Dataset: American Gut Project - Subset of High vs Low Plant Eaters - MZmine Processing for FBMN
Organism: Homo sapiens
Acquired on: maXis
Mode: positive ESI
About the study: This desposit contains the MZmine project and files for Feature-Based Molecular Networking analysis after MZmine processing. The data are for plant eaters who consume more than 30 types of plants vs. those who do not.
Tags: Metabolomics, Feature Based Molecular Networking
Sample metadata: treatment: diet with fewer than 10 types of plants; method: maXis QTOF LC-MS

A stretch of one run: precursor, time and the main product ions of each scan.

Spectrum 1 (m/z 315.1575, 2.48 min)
* 89.0593  14.8
* 120.0789  8.6
* 133.0864  18.7
* 161.0645  7.0
* 163.0274  6.5
* 182.0625  8.8
* 189.0412  7.1
* 207.0553  21.4
* 251.0808  11.1
* 315.1562  100.0

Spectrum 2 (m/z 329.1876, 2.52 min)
* 89.0597  100.0
* 90.0613  7.9
* 107.0709  5.4
* 133.0867  73.1
* 134.0862  5.1
* 144.0778  32.8
* 166.0930  25.3
* 177.1123  25.0
* 221.1352  18.3
* 283.1735  8.1

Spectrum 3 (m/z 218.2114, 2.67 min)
* 83.0468  7.6
* 88.0774  7.6
* 102.0861  8.4
* 109.1015  5.6
* 149.0599  11.8
* 160.0730  7.0
* 173.0797  5.6
* 191.1959  6.0
* 200.1098  7.2
* 218.2130  100.0

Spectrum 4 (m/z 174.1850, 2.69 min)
* 87.0427  12.9
* 127.0762  3.3
* 146.1498  4.4
* 148.0375  4.3
* 150.0141  8.1
* 156.1391  2.9
* 156.1724  3.8
* 174.1867  100.0

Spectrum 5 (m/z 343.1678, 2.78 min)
* 180.0412  3.1
* 217.0730  3.2
* 219.1780  2.7
* 263.1487  3.1
* 276.1664  3.4
* 297.1198  3.6
* 327.0970  3.2
* 341.1512  9.6
* 341.1833  10.6
* 343.1677  100.0

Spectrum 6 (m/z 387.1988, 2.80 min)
* 133.0862  4.4
* 162.0922  4.0
* 177.1057  3.2
* 182.0765  4.3
* 217.1028  3.9
* 249.0797  4.7
* 288.2014  3.3
* 385.1447  3.3
* 385.2274  4.0
* 387.1979  100.0

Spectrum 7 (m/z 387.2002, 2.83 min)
* 126.0923  15.0
* 186.1292  7.2
* 189.0794  8.2
* 207.0575  11.0
* 266.0982  11.4
* 332.1494  9.2
* 369.2352  9.0
* 385.2090  8.6
* 385.3467  10.4
* 387.1982  100.0

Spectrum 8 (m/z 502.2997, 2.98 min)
* 83.0867  5.4
* 121.0744  5.6
* 124.0761  5.6
* 382.3469  100.0
* 383.3498  27.1
* 456.3100  17.3
* 457.3128  6.2
* 499.3091  9.3
* 500.3342  10.4
* 502.2989  95.5

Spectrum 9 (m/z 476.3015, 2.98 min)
* 88.0386  8.5
* 143.0858  3.5
* 147.1157  5.0
* 325.2513  6.5
* 371.2592  10.2
* 380.3330  10.4
* 382.3477  100.0
* 383.3505  5.9
* 430.2997  5.5
* 476.2990  20.9

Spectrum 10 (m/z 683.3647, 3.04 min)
* 178.0858  19.9
* 194.1179  39.6
* 204.1024  26.8
* 220.0972  31.2
* 266.1011  100.0
* 267.1047  17.4
* 303.1688  50.8
* 304.1764  18.3
* 319.2034  32.3
* 391.1862  64.4

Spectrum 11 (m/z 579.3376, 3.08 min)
* 114.0494  1.9
* 171.1180  2.0
* 199.1476  1.9
* 275.1843  1.8
* 388.2828  13.2
* 389.2885  5.3
* 563.3295  3.5
* 576.3047  2.1
* 577.3430  6.7
* 579.3349  100.0

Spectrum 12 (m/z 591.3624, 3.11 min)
* 186.0741  12.4
* 345.1824  12.0
* 388.2855  69.3
* 389.2919  20.0
* 465.2213  11.3
* 490.3121  9.8
* 501.3307  14.4
* 502.3393  7.9
* 589.3043  16.9
* 591.3613  100.0

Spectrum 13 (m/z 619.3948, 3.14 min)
* 168.0991  6.4
* 186.1149  9.1
* 214.1059  12.1
* 232.1169  26.7
* 388.2866  100.0
* 389.2862  23.9
* 529.3696  15.1
* 616.3881  7.7
* 617.3841  13.7
* 619.3942  60.8

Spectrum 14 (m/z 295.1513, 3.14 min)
* 94.0579  19.9
* 95.0864  35.0
* 168.1060  28.6
* 174.1090  13.8
* 177.1676  15.5
* 235.1336  17.2
* 237.1214  13.5
* 277.2246  27.3
* 293.2222  82.2
* 295.1510  100.0

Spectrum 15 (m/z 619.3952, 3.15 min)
* 186.1147  9.4
* 214.1078  6.5
* 232.1171  21.9
* 388.2839  100.0
* 389.2899  16.7
* 390.2891  3.9
* 490.3105  4.9
* 529.3649  15.2
* 617.3776  7.2
* 619.3950  77.0

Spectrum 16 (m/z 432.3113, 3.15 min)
* 119.0840  10.5
* 147.1085  8.3
* 168.0993  11.5
* 273.2184  9.4
* 320.7727  8.2
* 339.1605  8.0
* 371.2623  10.3
* 414.3359  15.5
* 430.3294  15.6
* 432.3133  100.0

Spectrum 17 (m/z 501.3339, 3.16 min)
* 137.0719  2.0
* 152.0951  1.7
* 385.2547  1.7
* 423.3024  2.1
* 441.3086  2.2
* 465.3124  1.8
* 483.3218  18.8
* 484.3222  7.3
* 498.3350  1.7
* 501.3328  100.0

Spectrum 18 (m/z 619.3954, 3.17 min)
* 89.0588  7.6
* 186.1144  10.6
* 214.1077  8.3
* 232.1172  18.4
* 388.2852  100.0
* 389.2869  25.5
* 454.2939  9.9
* 529.3650  21.8
* 530.3630  17.7
* 619.3946  84.4

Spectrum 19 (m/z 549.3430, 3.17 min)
* 133.0819  8.8
* 211.1244  9.6
* 225.1370  22.5
* 241.1706  7.9
* 271.1461  8.6
* 299.1758  74.3
* 300.1820  71.7
* 301.1821  18.2
* 425.2655  12.6
* 549.3436  100.0

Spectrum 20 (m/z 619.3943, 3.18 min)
* 186.1126  15.2
* 214.1061  12.1
* 232.1190  15.1
* 388.2847  100.0
* 389.2854  31.5
* 394.2695  11.3
* 412.2791  13.9
* 529.3632  18.1
* 617.3748  10.5
* 619.3929  97.2

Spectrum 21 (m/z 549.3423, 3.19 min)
* 89.0581  9.5
* 225.1390  17.3
* 299.1752  76.8
* 300.1837  62.1
* 301.1867  11.0
* 388.2852  10.4
* 425.2699  20.1
* 546.3669  13.2
* 547.3809  13.4
* 549.3449  100.0

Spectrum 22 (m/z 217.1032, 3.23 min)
* 109.0875  5.7
* 116.9886  5.3
* 135.0784  11.5
* 153.0952  2.2
* 171.1398  6.3
* 179.0379  7.1
* 199.0984  5.1
* 199.1227  8.1
* 204.1182  10.9
* 217.1033  100.0

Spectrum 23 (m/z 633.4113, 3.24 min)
* 200.1275  13.9
* 228.1197  7.3
* 246.1335  22.7
* 370.2740  5.9
* 388.2844  100.0
* 389.2868  23.0
* 390.2929  6.9
* 543.3777  19.5
* 544.3745  6.3
* 633.4088  86.1

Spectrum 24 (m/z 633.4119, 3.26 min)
* 199.1451  5.4
* 200.1277  13.0
* 228.1215  6.1
* 246.1327  22.8
* 388.2841  100.0
* 389.2861  19.4
* 490.3199  5.8
* 543.3770  14.7
* 544.3823  5.6
* 633.4116  68.8

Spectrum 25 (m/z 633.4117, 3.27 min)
* 182.1154  4.4
* 200.1271  11.8
* 225.1847  4.7
* 228.1237  9.8
* 246.1327  20.4
* 388.2842  100.0
* 389.2866  23.2
* 543.3791  16.6
* 544.3834  6.2
* 633.4109  83.7

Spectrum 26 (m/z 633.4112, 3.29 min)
* 182.1170  11.0
* 200.1263  8.8
* 246.1335  19.9
* 388.2850  100.0
* 389.2897  33.1
* 394.2726  8.5
* 412.2824  8.5
* 543.3811  15.4
* 544.3835  12.4
* 633.4091  77.7

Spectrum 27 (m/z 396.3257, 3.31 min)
* 89.0584  3.7
* 130.0691  1.9
* 184.1143  1.9
* 186.0840  1.9
* 232.2155  2.3
* 277.1274  2.2
* 335.1499  3.9
* 371.0639  2.1
* 380.3019  3.3
* 396.3260  100.0

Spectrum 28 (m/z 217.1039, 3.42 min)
* 109.1030  6.1
* 159.0341  9.7
* 174.1930  9.5
* 195.1439  8.8
* 199.1886  4.5
* 208.0863  8.1
* 217.1041  100.0

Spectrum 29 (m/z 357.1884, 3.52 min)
* 89.0634  2.2
* 97.0686  2.2
* 110.0770  2.1
* 166.0256  2.0
* 214.1569  2.4
* 231.0831  2.4
* 316.2006  1.9
* 355.1703  1.9
* 355.2499  13.0
* 357.1877  100.0

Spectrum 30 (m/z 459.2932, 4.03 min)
* 109.0638  0.5
* 199.1671  0.5
* 287.1425  0.6
* 422.3084  0.5
* 440.3170  3.3
* 441.3208  1.2
* 459.2937  100.0

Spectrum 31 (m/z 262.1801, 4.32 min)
* 87.0454  12.7
* 115.0517  13.1
* 120.0835  7.0
* 171.0553  7.2
* 173.0941  16.3
* 229.1477  58.7
* 230.1501  9.1
* 244.1696  69.6
* 245.1698  17.1
* 262.1828  100.0

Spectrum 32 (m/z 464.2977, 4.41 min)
* 81.0706  2.6
* 85.1002  2.1
* 89.0592  19.4
* 95.0865  3.1
* 133.0848  11.6
* 177.1110  5.0
* 183.1731  3.4
* 227.2007  100.0
* 228.2041  15.2
* 333.1925  2.3

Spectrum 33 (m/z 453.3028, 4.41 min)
* 89.0596  26.8
* 133.0848  18.2
* 177.1103  7.5
* 183.1723  3.1
* 227.2004  100.0
* 228.2022  15.5
* 282.2791  3.2
* 313.2738  13.9
* 314.2783  3.5
* 450.7679  6.9

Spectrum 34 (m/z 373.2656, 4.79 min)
* 87.0401  10.0
* 89.0588  11.2
* 95.0856  16.2
* 97.0662  16.0
* 109.0658  11.5
* 227.1545  8.2
* 227.1996  100.0
* 228.2049  12.4
* 356.3198  10.1
* 373.2642  56.8

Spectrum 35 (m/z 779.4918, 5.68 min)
* 143.1073  2.0
* 171.1376  1.7
* 199.1684  2.2
* 227.2005  3.5
* 283.2622  3.7
* 495.2404  2.6
* 719.4924  4.0
* 720.5058  1.1
* 777.4971  100.0
* 779.4956  44.0

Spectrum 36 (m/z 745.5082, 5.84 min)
* 133.0863  0.8
* 283.2657  1.3
* 309.2790  1.3
* 310.2796  2.4
* 311.2839  0.8
* 463.2489  0.8
* 745.5082  100.0

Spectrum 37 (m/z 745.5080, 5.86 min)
* 89.0618  0.7
* 133.0844  1.7
* 283.2613  1.1
* 284.2620  0.7
* 309.2787  3.3
* 310.2820  2.3
* 311.2884  0.8
* 463.2538  0.8
* 743.4959  1.0
* 745.5077  100.0

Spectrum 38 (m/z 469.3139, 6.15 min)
* 187.0585  0.9
* 255.2300  1.2
* 283.2597  0.9
* 311.2696  0.8
* 311.2939  1.2
* 312.1978  1.4
* 312.3045  0.9
* 466.3672  10.9
* 467.3698  6.4
* 469.3142  100.0

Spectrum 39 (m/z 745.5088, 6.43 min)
* 89.0598  1.4
* 133.0843  1.8
* 171.1377  2.8
* 227.2017  2.7
* 228.2015  2.7
* 311.2950  38.4
* 312.2975  16.4
* 313.3011  2.2
* 742.5653  2.0
* 745.5073  100.0

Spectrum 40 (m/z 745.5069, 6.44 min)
* 89.0591  4.2
* 171.1374  2.5
* 177.1141  2.4
* 227.2029  3.8
* 311.2940  59.0
* 312.2985  25.9
* 313.3033  3.7
* 682.5169  4.3
* 742.5543  2.3
* 745.5092  100.0

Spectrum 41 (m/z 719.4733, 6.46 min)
* 143.1063  5.1
* 171.1385  4.2
* 227.1995  3.3
* 255.2321  3.0
* 311.2963  2.3
* 433.2026  1.7
* 715.4637  3.9
* 716.4648  12.1
* 717.4752  100.0
* 719.4718  50.6

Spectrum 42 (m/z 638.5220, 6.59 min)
* 89.0582  5.4
* 133.0836  5.0
* 177.1099  4.3
* 199.1671  14.4
* 311.2940  100.0
* 312.2971  22.2
* 313.2927  2.7
* 593.4611  8.7
* 594.4497  2.0
* 638.5214  76.1

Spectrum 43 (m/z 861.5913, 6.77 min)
* 171.1380  6.8
* 199.1678  1.8
* 200.1736  2.3
* 227.2028  2.1
* 255.2313  6.7
* 256.2353  3.4
* 857.6423  4.0
* 858.6392  2.0
* 859.5843  2.2
* 861.5914  100.0

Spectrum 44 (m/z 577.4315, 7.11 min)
* 133.0841  2.9
* 135.1142  2.9
* 227.2000  9.3
* 228.2048  2.7
* 255.2321  13.5
* 311.2945  100.0
* 312.2976  19.0
* 475.3808  4.5
* 557.4544  5.9
* 558.4636  2.8

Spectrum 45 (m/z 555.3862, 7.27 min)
* 95.0831  7.9
* 109.1056  6.9
* 143.0864  6.4
* 227.2005  21.8
* 255.2372  5.1
* 264.2678  6.1
* 537.4957  4.6
* 552.4058  7.5
* 552.4623  5.8
* 555.3883  100.0

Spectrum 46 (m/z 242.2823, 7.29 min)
* 75.0412  100.0

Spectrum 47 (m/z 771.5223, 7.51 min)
* 175.1326  1.4
* 199.1709  1.4
* 227.2012  6.8
* 228.2039  2.3
* 291.2184  1.4
* 545.3416  1.9
* 767.5597  2.5
* 768.5655  4.5
* 769.5706  1.9
* 771.5237  100.0

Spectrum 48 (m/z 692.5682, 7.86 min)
* 143.1077  12.4
* 201.1628  9.2
* 211.1469  6.5
* 227.2005  37.0
* 311.2913  9.9
* 414.2991  67.1
* 415.3060  16.9
* 552.5365  22.3
* 553.5407  6.9
* 692.5656  100.0

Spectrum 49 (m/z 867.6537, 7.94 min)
* 98.9834  39.4
* 199.1694  18.0
* 227.2007  87.9
* 228.2052  8.7
* 255.2319  100.0
* 256.2353  16.1
* 267.1726  5.2
* 283.2628  17.6
* 284.2670  4.1
* 435.3635  11.9

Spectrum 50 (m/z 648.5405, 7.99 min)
* 118.1010  4.0
* 199.1716  3.9
* 227.2005  62.8
* 228.2013  8.4
* 264.2623  4.5
* 283.2594  4.8
* 491.5020  4.1
* 508.4981  12.8
* 645.9650  4.0
* 648.5417  100.0

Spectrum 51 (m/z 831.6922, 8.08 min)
* 199.1715  1.5
* 283.2633  100.0
* 284.2667  20.0
* 285.2683  1.9
* 311.2946  99.8
* 312.2977  22.5
* 313.3005  1.8
* 829.6042  2.8

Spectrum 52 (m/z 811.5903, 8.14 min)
* 199.1690  4.4
* 309.2791  4.0
* 311.2965  11.7
* 534.2620  6.5
* 535.2700  20.7
* 536.2807  5.3
* 807.6403  4.4
* 808.6476  11.6
* 809.6533  7.0
* 811.5911  100.0

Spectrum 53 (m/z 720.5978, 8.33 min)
* 171.1388  1.1
* 199.1654  1.2
* 227.2003  16.3
* 228.2076  3.1
* 255.2316  19.4
* 256.2344  2.2
* 309.2812  1.6
* 311.2881  1.5
* 345.1751  0.8
* 720.5986  100.0

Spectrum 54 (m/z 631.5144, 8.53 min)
* 171.1370  13.2
* 199.1688  34.1
* 200.1754  4.6
* 227.1998  88.2
* 228.2055  8.3
* 255.2310  100.0
* 256.2357  13.5
* 283.2625  42.0
* 284.2672  6.4
* 311.2957  16.2

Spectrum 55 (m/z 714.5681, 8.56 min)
* 149.1335  5.0
* 161.1310  4.6
* 215.1803  4.5
* 229.1606  4.5
* 321.2593  4.6
* 339.2686  15.8
* 414.2985  100.0
* 415.3015  30.4
* 711.5420  17.5
* 712.5379  6.0

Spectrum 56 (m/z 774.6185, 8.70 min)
* 95.0856  1.1
* 227.2001  100.0
* 228.2035  14.7
* 229.2085  1.3
* 309.2784  86.6
* 310.2815  18.1
* 311.2879  2.6
* 770.5831  34.6
* 771.5870  23.2
* 772.5923  5.3

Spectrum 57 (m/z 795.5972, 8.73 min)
* 227.1988  3.9
* 228.2027  1.7
* 283.2626  2.2
* 309.2816  2.6
* 310.2805  1.4
* 791.6448  1.3
* 792.6541  3.6
* 793.5687  1.1
* 793.6518  14.3
* 795.5969  100.0

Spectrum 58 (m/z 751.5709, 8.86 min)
* 161.0972  0.9
* 227.1976  3.1
* 228.2046  1.0
* 283.2596  1.2
* 309.2805  2.0
* 310.2827  0.8
* 470.3200  0.9
* 748.6263  2.3
* 749.6306  1.2
* 751.5701  100.0

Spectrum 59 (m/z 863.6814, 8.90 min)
* 227.2000  100.0
* 228.2042  14.0
* 229.2077  1.3
* 255.2317  24.7
* 256.2347  4.2
* 283.2635  25.3
* 284.2672  4.4
* 311.2942  91.4
* 312.2972  19.2
* 313.3014  1.9

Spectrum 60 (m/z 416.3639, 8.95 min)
* 122.0726  2.2
* 123.0802  5.9
* 135.0786  2.0
* 150.0668  9.5
* 151.0746  62.7
* 152.0795  6.9
* 177.0896  5.7
* 191.1061  11.7
* 205.1224  5.2
* 416.3640  100.0
